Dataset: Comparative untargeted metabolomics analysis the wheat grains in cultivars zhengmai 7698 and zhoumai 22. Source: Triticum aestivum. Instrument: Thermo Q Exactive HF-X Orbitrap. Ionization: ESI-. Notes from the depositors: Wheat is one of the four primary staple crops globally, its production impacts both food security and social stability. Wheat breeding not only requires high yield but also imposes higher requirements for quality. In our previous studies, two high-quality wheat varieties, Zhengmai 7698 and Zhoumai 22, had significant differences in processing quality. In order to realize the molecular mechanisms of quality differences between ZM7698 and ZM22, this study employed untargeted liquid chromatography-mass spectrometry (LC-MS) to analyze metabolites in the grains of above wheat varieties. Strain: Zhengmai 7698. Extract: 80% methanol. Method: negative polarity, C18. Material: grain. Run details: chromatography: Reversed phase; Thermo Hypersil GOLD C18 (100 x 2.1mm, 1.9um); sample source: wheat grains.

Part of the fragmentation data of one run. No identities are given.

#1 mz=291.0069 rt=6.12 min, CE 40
92.9946:18 108.9909:13 116.9961:18 133.0284:18 154.9916:33 164.9948:15 166.9918:27 175.0007:13 183.0084:14 186.9980:37 194.9894:12 202.9924:78 203.0121:12 204.9889:96 207.0077:20 211.0027:14 214.9952:12 217.0502:25 223.0000:60 223.0990:12 230.9906:46 231.0125:15 240.9890:28 242.9904:17 250.9931:100 270.9836:39 271.0074:75 276.1004:28

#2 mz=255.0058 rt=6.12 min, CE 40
68.9947:18 92.9946:57 116.9947:15 128.9946:17 140.9948:18 164.9958:13 166.9939:33 167.0121:7 170.9881:4 175.0019:5 178.9922:23 185.0042:5 187.0007:12 187.0193:5 187.1330:10 190.9940:5 194.9893:45 195.0078:14 204.9914:16 205.0097:6 206.9893:24 207.0082:7 214.2456:8 214.2715:19 214.9927:100 215.0134:17 226.9928:11 235.0011:70

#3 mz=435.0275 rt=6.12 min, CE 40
92.9950:32 116.9956:29 146.9874:26 170.9890:26 178.9948:42 187.0005:32 202.9928:69 216.9919:41 223.0011:57 230.9886:31 238.9940:30 240.9922:51 250.9971:60 266.9915:48 268.9863:26 271.0033:46 288.9932:30 290.9912:100 300.9990:49 310.9934:29 326.9956:48 331.0016:31 334.9971:26 354.9886:30 374.9956:67 395.0022:72 415.0053:86 416.9873:32

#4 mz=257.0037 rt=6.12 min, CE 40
68.9950:5 92.9946:11 108.9905:7 116.9958:5 140.9948:29 142.9916:9 152.9968:5 161.0008:12 166.9938:8 168.9917:13 170.9880:8 176.9953:14 178.9917:10 180.9909:5 188.9965:32 189.0147:4 190.9921:19 192.9909:7 193.0094:4 196.9858:6 197.0044:19 209.0026:21 216.9892:100 217.0099:19 228.9882:32 229.0112:7 236.9955:74 237.0199:14

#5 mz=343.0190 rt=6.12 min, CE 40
68.9947:20 92.9956:18 112.9856:17 140.9965:16 146.9866:43 178.9927:23 190.9949:22 192.9900:21 214.7556:54 214.9919:45 216.9893:35 218.9890:15 226.9931:19 228.9884:26 235.0010:36 238.9963:17 242.9905:27 252.9878:20 254.9907:20 256.9881:22 262.9922:47 266.9898:15 274.9987:18 283.0040:51 294.9862:16 300.9971:16 302.9925:100 322.9973:67

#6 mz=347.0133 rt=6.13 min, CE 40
68.9950:12 116.9958:16 178.9946:13 183.0081:12 190.9946:23 199.0004:12 202.9940:20 203.0141:12 214.8309:51 214.9954:13 218.9893:29 219.0088:13 221.0053:11 223.0013:17 238.9918:38 240.9888:65 247.0028:17 250.9961:10 256.9882:12 259.0005:25 266.9923:36 278.9910:52 286.9993:38 298.9984:15 300.9922:15 306.9875:100 307.0200:25 326.9952:75

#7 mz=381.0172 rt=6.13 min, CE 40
68.9952:20 116.9960:22 140.9966:22 178.9944:26 188.9988:25 190.9944:26 197.0041:19 211.0021:25 214.8322:36 214.9958:30 216.9915:29 217.0106:30 228.9880:60 252.9933:79 256.9880:40 261.0007:23 264.9932:29 272.9995:32 276.9943:46 280.9888:45 290.9915:25 292.9902:36 297.0012:25 300.9969:90 312.9951:20 320.9961:78 340.9940:100 361.0035:82

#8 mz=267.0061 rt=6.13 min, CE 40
59.0126:11 68.9953:7 92.9953:7 116.9946:27 128.9950:10 140.9947:30 149.0614:8 154.9917:10 176.9959:14 178.9921:77 182.9897:6 187.0021:7 189.0554:12 190.9923:17 197.0051:7 199.0012:29 199.1335:11 206.9897:61 207.0078:14 209.1207:9 213.7853:35 216.9890:100 218.9898:24 219.0085:8 223.1368:8 226.9928:97 238.9973:10 247.0005:96

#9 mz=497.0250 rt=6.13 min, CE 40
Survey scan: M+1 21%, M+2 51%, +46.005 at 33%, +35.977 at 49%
71.0131:15 82.9416:15 108.9907:16 116.9952:17 120.9905:17 176.9987:19 202.9944:24 214.9957:21 217.9971:100 226.9953:24 247.0010:25 264.9890:82 284.9960:21 292.9884:65 293.0230:21 301.0077:22 305.0051:16 312.9884:72 328.9883:21 333.0023:51 341.0009:16 353.0067:48 373.0163:24 396.9863:16 417.0023:22 437.0029:17 457.0085:30 477.0192:33

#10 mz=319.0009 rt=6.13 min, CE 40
92.9944:9 112.9845:9 116.9948:22 154.9932:9 164.9955:9 166.9921:15 170.9886:9 182.9886:11 190.9924:13 194.9868:10 202.9924:18 204.9894:16 211.0000:8 214.9935:20 218.9893:11 222.9993:7 228.9886:13 230.9899:15 232.9835:20 238.9923:27 248.9957:8 250.9917:21 259.0030:22 271.0029:9 278.9905:100 290.9849:16 298.9928:74 319.0002:81

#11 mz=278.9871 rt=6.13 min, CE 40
92.9945:8 96.9598:4 116.9945:10 130.9915:16 132.9895:7 140.9948:6 142.9914:6 152.9953:5 166.9925:4 180.9893:9 182.9889:6 190.9924:28 191.0120:4 192.9890:24 194.9893:4 202.9918:7 210.9995:16 214.0904:4 214.1162:11 214.9960:4 218.9867:32 228.9885:5 230.9891:10 231.0108:9 238.9935:52 250.9925:6 259.0020:41 278.9907:100

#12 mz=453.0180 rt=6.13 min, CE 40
112.9845:100 180.9724:23 215.8222:17 240.9920:7 248.9606:37 268.9871:5 288.9937:4 301.0015:5 309.0007:4 316.9517:5 372.9971:5 433.0069:6 453.0177:17

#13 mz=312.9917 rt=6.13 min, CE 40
92.9948:12 116.9964:11 140.9968:19 146.9865:21 176.9980:9 178.9922:38 185.0036:10 188.9988:10 197.0026:12 202.9958:10 204.9923:11 206.9869:19 209.0028:13 212.9997:11 216.9886:36 223.0026:11 224.9964:15 226.9924:11 228.9915:11 229.0118:13 233.0033:15 244.9880:41 252.9936:100 264.9939:28 273.0000:89 292.9932:51 293.0073:43 298.0525:8

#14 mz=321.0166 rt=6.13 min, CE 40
68.9950:10 92.9946:21 116.9945:21 128.9963:13 164.9954:17 166.9918:23 170.9868:14 174.9552:15 176.9976:10 185.0020:19 194.9873:22 197.0040:12 204.9908:31 212.9961:22 214.9921:24 216.9891:59 232.9857:25 233.0070:19 236.9951:32 240.9888:98 250.9965:10 252.9884:83 254.9862:38 260.9986:63 272.9969:32 280.9876:53 281.0132:39 300.9962:100

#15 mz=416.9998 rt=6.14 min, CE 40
92.9949:25 108.9905:26 116.9958:26 128.9963:30 140.9961:28 146.9881:26 166.9936:28 178.9939:43 202.9944:26 216.9912:46 223.0020:31 228.9920:42 233.0048:30 240.9876:53 248.9992:38 252.9876:91 264.9931:44 272.9965:100 288.9933:39 290.9914:54 293.0030:61 300.9735:36 313.0088:42 316.9913:45 336.9898:75 356.9893:70 377.0014:64 396.9970:63

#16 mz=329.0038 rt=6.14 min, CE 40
68.9953:16 92.9947:12 96.9590:12 112.9845:21 133.0300:12 175.0414:8 176.9996:12 200.0114:11 200.9967:13 202.9924:19 218.9902:8 221.0047:11 223.0015:9 228.9940:9 240.9883:78 242.9895:7 249.0015:15 252.9926:8 260.9966:13 268.9887:70 271.0257:12 288.9956:80 299.0199:32 300.9995:12 308.9954:53 314.0461:22 314.0824:30 329.0003:100

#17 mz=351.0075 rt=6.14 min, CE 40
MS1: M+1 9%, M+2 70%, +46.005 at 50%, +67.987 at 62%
116.9948:15 140.9962:13 170.9887:12 178.9921:33 194.9890:13 197.0021:14 198.9989:20 202.9930:15 206.9875:23 214.9926:21 216.9887:30 226.9928:42 235.0010:13 240.9898:23 242.9897:13 244.9834:26 246.9999:53 250.9911:17 262.9923:22 264.9883:17 266.9875:11 267.0142:15 271.0026:19 290.9910:100 300.9839:12 302.9919:28 310.9924:62 330.9962:61

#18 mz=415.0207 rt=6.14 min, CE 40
116.9957:21 128.9971:19 170.9885:19 178.9942:22 190.9949:23 202.9929:63 216.9919:24 222.9987:64 230.9902:42 238.9959:29 240.9890:69 250.9938:100 259.0027:22 266.9919:30 268.9885:38 271.0008:92 286.9991:34 288.9917:21 291.0148:54 301.0056:32 311.0185:45 314.9929:35 326.9934:27 331.0229:21 334.9917:53 354.9957:43 375.0038:76 394.9987:77

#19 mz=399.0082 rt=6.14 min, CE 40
92.9951:11 116.9960:13 178.9921:22 202.9946:12 206.9892:16 214.9951:18 223.0016:14 226.9962:17 228.9913:13 234.9992:23 240.9922:11 247.0017:14 250.9955:14 252.9926:17 255.0082:26 266.9904:18 268.9866:12 271.0023:14 290.9915:34 298.9984:27 301.0007:15 302.9888:13 314.9911:12 318.9874:41 338.9963:38 358.9991:35 379.0022:37 399.0051:100

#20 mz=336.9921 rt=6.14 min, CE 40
92.9953:15 116.9947:28 154.9919:23 166.9919:22 173.0022:19 182.9885:15 188.9984:14 190.9924:24 193.0099:22 200.9984:16 202.9930:20 204.9911:32 213.0150:22 215.2463:42 228.9884:50 232.9833:42 237.0000:16 240.9884:38 248.9958:25 252.9940:23 256.9875:57 257.0112:16 266.9857:42 268.9883:51 276.9942:79 288.9945:20 296.9964:72 316.9903:100

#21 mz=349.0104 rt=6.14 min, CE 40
116.9961:24 176.9987:16 178.9944:22 185.0018:29 197.0043:16 200.9987:25 202.9949:24 205.0111:29 212.9987:19 216.9919:34 218.9904:16 221.0052:19 238.9965:20 240.9929:87 244.9874:28 248.9977:34 252.9932:27 261.0004:22 261.0561:29 264.9946:25 268.9886:77 280.9892:31 288.9957:100 301.0029:23 303.0706:21 308.9956:77 328.9937:99 331.0671:16

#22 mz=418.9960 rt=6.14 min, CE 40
154.9927:19 178.9939:28 214.9924:58 216.9924:27 228.9887:57 234.9990:88 248.9997:24 250.9967:22 252.9921:21 255.0066:100 262.9956:18 264.9936:33 266.9851:65 275.0137:68 290.9920:30 294.9852:60 295.0217:51 299.0000:27 300.9855:29 302.9892:20 314.9927:46 330.9907:25 334.9984:27 339.0022:24 358.9915:43 373.2641:19 378.9983:38 399.0104:39

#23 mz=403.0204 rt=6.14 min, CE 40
92.9953:49 116.9957:40 128.9969:33 152.9977:30 178.9942:30 190.9921:64 210.9987:53 218.9894:44 226.9959:38 228.9920:48 231.0082:40 238.9935:91 247.0013:38 254.9909:37 256.9858:31 258.9995:54 266.9893:34 274.9981:48 276.9929:29 278.9897:66 298.9966:57 300.9912:41 302.9925:86 314.9926:68 322.9921:77 342.9910:85 362.9990:100 383.0013:93

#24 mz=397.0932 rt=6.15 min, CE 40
178.9949:6 185.0039:8 212.9986:7 228.9923:7 233.0031:13 240.9931:15 249.0007:7 252.0423:10 252.9903:6 253.0155:10 268.0421:7 268.9886:9 283.0602:10 288.9886:14 290.9843:12 296.0374:8 297.0017:6 308.9999:7 311.0562:32 316.9938:14 329.1018:10 329.2343:10 336.9987:19 339.0502:21 356.9955:17 367.0459:100 377.0015:16 382.0693:46

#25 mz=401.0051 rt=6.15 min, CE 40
178.9944:11 190.9916:18 197.0049:17 214.2277:18 214.2542:45 217.0110:18 228.9888:49 237.0156:19 248.9948:21 252.9935:15 256.9882:54 257.0241:12 264.9930:16 266.9899:13 276.9948:48 280.9893:11 290.9913:13 292.9896:22 296.9966:45 300.9893:20 312.9974:17 317.0068:17 320.9955:14 337.0146:12 340.9924:44 360.9980:28 381.0002:38 401.0063:100

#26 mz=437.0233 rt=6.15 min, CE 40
175.0418:17 178.9935:12 205.0102:12 216.8018:34 216.9921:16 223.0017:13 240.9921:14 248.9989:12 252.9887:92 266.9856:25 272.9957:100 288.9915:11 290.9910:14 293.0027:77 308.9985:16 313.0103:58 316.9938:17 328.9872:10 332.9799:12 333.0184:23 336.9925:25 352.9864:10 356.9960:21 369.2334:13 377.0030:24 397.0003:23 417.0122:28 418.9627:24

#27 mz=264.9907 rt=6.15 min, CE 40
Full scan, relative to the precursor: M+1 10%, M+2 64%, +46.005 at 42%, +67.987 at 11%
68.9945:8 78.9576:3 95.0492:4 96.9589:8 112.9845:13 116.9947:6 128.9950:7 130.9916:8 156.9904:4 166.9920:4 176.9960:9 178.9919:29 185.0034:2 194.9875:10 197.0026:7 204.9930:7 205.0109:4 214.1076:10 214.9924:3 216.9889:54 223.1334:7 224.9959:11 225.0152:2 244.9825:52 264.9883:100

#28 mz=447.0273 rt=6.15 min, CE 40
116.9957:7 146.9603:46 174.9555:100 214.9927:17 216.0694:19 216.0961:12 234.9975:15 240.9919:6 242.9435:45 242.9907:9 252.9928:8 255.0096:10 262.9936:23 283.0005:25 290.9920:11 301.0034:7 303.0121:17 310.9341:8 318.9885:6 323.0180:16 326.9925:6 331.2545:6 338.9912:6 343.0230:7 366.9908:6 387.0034:11 407.0063:10 427.0158:14

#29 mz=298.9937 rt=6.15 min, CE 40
79.9562:8 92.9946:8 116.9946:15 150.9896:9 166.9921:9 182.9892:7 190.9925:18 194.9889:5 202.9922:9 204.9890:7 211.0014:12 214.9924:7 218.9870:20 223.0018:5 228.9890:9 230.9899:11 231.0119:6 232.9837:11 238.9925:33 248.9992:5 250.9924:13 259.0021:25 266.9645:6 278.9911:76 279.0251:9 282.9951:20 284.0330:29 298.9977:100

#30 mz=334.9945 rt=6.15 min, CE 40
116.9945:14 166.9939:10 170.9888:10 178.9916:26 190.9922:28 202.9953:13 204.9919:10 206.9887:15 207.0082:10 210.9988:24 214.8498:31 214.8758:11 216.9891:22 218.9893:14 226.9924:32 228.9889:72 231.0074:25 244.9830:22 247.0019:28 248.9946:16 254.9910:21 264.9939:11 266.9903:56 274.9982:38 286.9985:11 294.9864:74 301.0002:11 314.9936:100

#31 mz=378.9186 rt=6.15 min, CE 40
68.9950:4 112.9855:4 146.9602:49 174.9554:100 202.9927:7 230.9893:4 240.9921:6 242.9435:27 250.9922:7 252.9921:6 271.0004:7 278.9919:6 290.9849:22 298.9993:8 301.0046:4 318.9869:18 338.9950:20 358.9994:17

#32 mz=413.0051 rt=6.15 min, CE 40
59.0131:14 178.9944:13 188.9983:12 190.9944:13 200.9987:14 209.0046:12 216.9929:17 221.0061:14 229.0121:16 240.9883:38 264.9940:22 266.9903:12 268.9886:27 276.9945:18 278.9897:12 288.9961:27 292.9874:12 301.0054:13 304.9879:13 306.9885:17 309.0021:20 312.9972:16 324.9965:14 332.9942:15 352.9931:34 373.0003:39 393.0048:39 413.0001:100

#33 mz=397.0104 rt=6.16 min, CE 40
205.0106:6 216.9916:6 228.9921:6 233.0038:11 240.9887:15 248.9992:6 252.0426:11 252.9913:8 253.0137:7 268.0416:7 268.9883:13 273.0221:6 276.9948:6 283.0614:14 288.9945:10 290.9909:15 296.0313:10 311.0561:29 316.9922:15 328.9939:6 329.2338:11 336.9990:20 339.0516:22 356.9953:16 367.0461:100 377.0026:15 382.0701:51 397.0081:44

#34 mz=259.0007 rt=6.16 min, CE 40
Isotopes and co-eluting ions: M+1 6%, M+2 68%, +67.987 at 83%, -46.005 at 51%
68.9946:15 92.9945:12 102.9477:10 111.0053:17 116.9949:5 118.9938:17 132.9896:7 140.9951:9 142.9917:14 146.9378:10 152.9952:5 154.9921:10 168.9912:14 182.9883:5 188.9977:28 190.9284:6 190.9924:35 191.0119:5 192.9890:63 198.9832:5 198.9998:7 210.9998:14 214.9772:12 218.9869:34 219.0086:8 230.9893:11 238.9934:57 259.0046:100

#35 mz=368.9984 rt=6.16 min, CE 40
92.9956:11 116.9961:11 164.9268:16 170.9886:12 178.9918:34 185.0011:16 205.0100:24 214.9957:13 216.9887:56 225.0160:19 233.0849:12 240.9883:26 244.9834:50 245.0232:13 252.9934:22 264.9891:63 268.9882:20 280.9888:22 284.9964:32 288.9949:33 300.9978:24 308.9983:27 311.0611:12 328.9920:64 339.0506:36 348.9995:68 354.0768:18 368.9999:100

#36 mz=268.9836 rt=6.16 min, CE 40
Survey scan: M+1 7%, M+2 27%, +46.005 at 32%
68.9946:7 104.9953:3 108.9903:3 116.9945:8 118.9915:14 132.9909:5 140.9948:5 152.9956:5 154.9917:19 161.0016:4 170.9884:3 173.0033:3 178.9922:8 180.9919:5 182.9868:8 188.9960:9 198.9993:3 200.9964:9 202.9924:5 204.9895:6 209.0025:11 216.1090:6 220.9861:14 221.0048:3 228.9884:64 240.9886:14 248.9972:55 268.9874:100

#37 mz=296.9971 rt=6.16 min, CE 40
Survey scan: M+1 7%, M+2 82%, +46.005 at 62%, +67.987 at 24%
68.9946:8 94.9941:4 112.9844:10 116.9946:7 128.9966:4 132.9899:9 140.9949:13 161.0031:5 178.9920:9 182.9889:5 188.9959:9 190.9921:17 193.0104:4 200.9984:4 209.0030:10 211.0011:4 215.8315:9 216.9935:7 226.9934:7 228.9886:48 237.0004:10 240.9930:4 248.9974:19 256.9879:67 257.0133:8 268.9886:6 276.9946:61 296.9954:100

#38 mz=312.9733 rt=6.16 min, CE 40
92.9946:17 118.9916:12 128.9967:10 140.9949:13 146.9865:13 176.9957:14 178.9919:33 188.9983:11 197.0049:9 204.9919:9 206.9870:21 209.0054:11 212.9991:9 216.9885:28 217.8002:17 224.9974:14 226.9921:11 228.9874:11 229.0119:9 233.0045:14 242.9896:18 244.9876:30 252.9884:99 264.9936:28 268.9829:48 272.9986:100 292.9916:55 293.0072:42

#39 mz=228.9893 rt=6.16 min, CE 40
68.9948:2 92.9946:23 108.9895:5 116.9944:3 118.9929:3 130.9925:2 140.9947:16 142.9916:9 152.9971:3 159.0071:2 160.9758:2 161.0009:20 168.9896:8 178.9920:11 180.9915:8 181.0099:14 185.0027:3 188.9963:37 200.9986:2 208.9852:10 209.0053:37 216.0279:4 216.0544:2 228.9917:100

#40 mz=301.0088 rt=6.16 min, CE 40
116.9948:31 128.9949:9 132.9895:11 144.9898:16 164.9952:14 166.9919:27 183.1389:12 185.0027:14 194.9869:23 197.0022:11 200.9963:12 204.9889:26 212.9959:18 214.8939:14 214.9201:9 214.9933:15 216.9891:22 221.0032:15 232.9869:37 233.0112:12 236.9945:10 240.9884:100 252.9889:48 261.0012:54 272.9953:9 280.9893:49 281.0084:46 282.9962:10

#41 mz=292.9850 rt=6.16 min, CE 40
68.9945:7 89.0232:6 92.9945:25 96.9597:5 116.9960:7 130.9918:7 140.9948:8 157.0124:5 166.9918:6 178.9919:17 185.0039:10 202.9924:7 204.9890:8 205.0103:7 206.9866:9 212.9963:10 214.2167:16 216.9882:12 223.0011:5 225.0026:6 232.9860:10 233.0066:16 242.9856:14 244.9872:15 252.9877:59 264.9929:6 272.9992:50 292.9892:100

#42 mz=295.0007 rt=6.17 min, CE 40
86.9862:9 92.9955:12 128.9955:12 130.9825:17 140.9947:27 158.9778:38 178.9921:52 190.9942:16 199.0004:9 204.9913:10 206.9868:45 211.0007:11 214.9920:45 216.9897:16 224.9808:10 226.9920:52 228.9889:43 230.9883:14 234.9823:17 235.0034:47 244.9828:14 246.9998:22 254.9904:100 255.0168:40 266.9851:46 274.9982:94 275.0293:15 279.9816:11

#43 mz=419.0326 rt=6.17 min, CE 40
92.9953:22 178.9943:28 214.9918:79 216.9918:34 226.9939:19 228.9892:54 234.9984:92 244.9872:26 247.0006:19 250.9962:26 252.9930:34 255.0063:100 264.9909:22 266.9900:69 271.0046:20 275.0134:81 290.9888:25 294.9815:77 295.0153:73 298.9998:27 300.9972:41 314.9857:59 318.9890:31 334.9994:38 338.9985:48 359.0025:56 378.9961:55 399.0037:62

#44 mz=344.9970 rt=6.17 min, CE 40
92.9956:10 116.9959:10 140.9965:10 178.9944:10 188.9989:11 190.9917:22 200.9989:14 209.0042:10 209.1204:11 214.9956:10 218.9861:21 221.0026:17 228.9880:31 238.9965:14 240.9922:16 241.0145:10 245.0058:10 256.9879:44 264.9880:100 276.9947:32 277.1109:12 278.9850:16 284.9990:72 297.0003:11 300.9997:11 304.9917:72 316.9893:14 324.9993:91

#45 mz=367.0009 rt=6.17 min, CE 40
116.9959:14 164.9971:9 166.9935:12 178.9940:14 190.9945:13 200.9984:9 202.9945:28 214.9957:11 215.7705:12 216.9906:16 222.9996:27 230.9896:11 238.9924:18 240.9885:46 243.0095:17 259.0014:16 263.0177:16 266.9919:19 276.9947:11 278.9908:38 286.9989:23 298.9980:14 299.0289:14 306.9873:57 326.9946:55 347.0011:67 352.0639:10 367.0023:100

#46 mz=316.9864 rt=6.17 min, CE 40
112.9845:100 180.9725:11 228.9886:8 256.9824:13 266.9858:5 276.9883:12 296.9899:11

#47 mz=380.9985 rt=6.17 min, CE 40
92.9956:9 176.9972:7 178.9941:9 180.9913:7 193.0105:8 205.0101:7 209.0050:7 214.9951:9 215.1139:38 216.9918:11 228.9919:18 237.0189:9 244.9873:10 252.9928:27 256.9875:16 264.9942:15 272.9978:17 276.9943:13 280.9884:16 290.9911:16 292.9905:15 297.0005:10 300.9945:40 312.9962:9 320.9948:32 340.9929:53 361.0038:41 381.0037:100

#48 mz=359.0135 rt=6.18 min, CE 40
92.9945:18 116.9958:8 164.9974:6 166.9938:9 186.9986:11 202.9921:18 204.9910:12 214.9936:8 215.0972:11 223.0017:10 230.9902:13 238.9956:8 240.9890:13 250.9924:28 252.9929:16 254.9857:100 259.0032:9 268.9467:7 268.9877:8 271.0016:15 274.9920:28 278.9918:28 290.9908:50 298.9929:30 318.9875:43 319.0231:8 338.9949:44 342.9664:10

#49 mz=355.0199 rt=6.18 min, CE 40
140.9963:20 154.9939:18 178.9911:22 190.9921:59 202.9950:18 204.9890:36 210.9982:72 216.9885:22 218.9893:23 226.9953:33 228.9888:52 231.0057:68 240.9893:27 247.0016:32 251.0140:35 254.9912:19 264.9936:23 266.9909:61 268.9888:20 270.9853:23 271.0202:17 274.9936:62 286.9986:17 294.9865:50 295.0116:34 306.9869:17 314.9937:100 334.9986:80

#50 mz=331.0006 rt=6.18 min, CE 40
92.9956:6 116.9962:6 140.9966:6 176.9987:6 178.9921:16 194.9869:8 202.9948:11 214.9931:11 216.0901:12 216.9886:18 223.0000:12 226.9971:11 230.9902:6 235.0024:6 240.9885:22 242.9909:10 244.9843:15 246.9995:17 250.9936:24 262.9924:10 264.9943:7 266.9906:6 271.0013:23 283.0045:6 290.9919:92 302.9920:8 310.9918:52 331.0024:100

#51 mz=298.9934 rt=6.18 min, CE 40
79.9561:6 92.9946:6 116.9947:15 150.9879:18 152.9672:5 166.9922:8 182.9888:9 190.9924:20 202.9922:8 204.9883:7 208.9784:6 211.0003:9 214.9935:6 218.9872:19 228.9917:8 230.9896:9 231.0117:6 232.9840:12 238.9928:33 248.9963:7 250.9929:12 259.0021:26 266.9639:11 278.9907:88 279.0191:8 282.9952:41 284.0363:14 298.9966:100
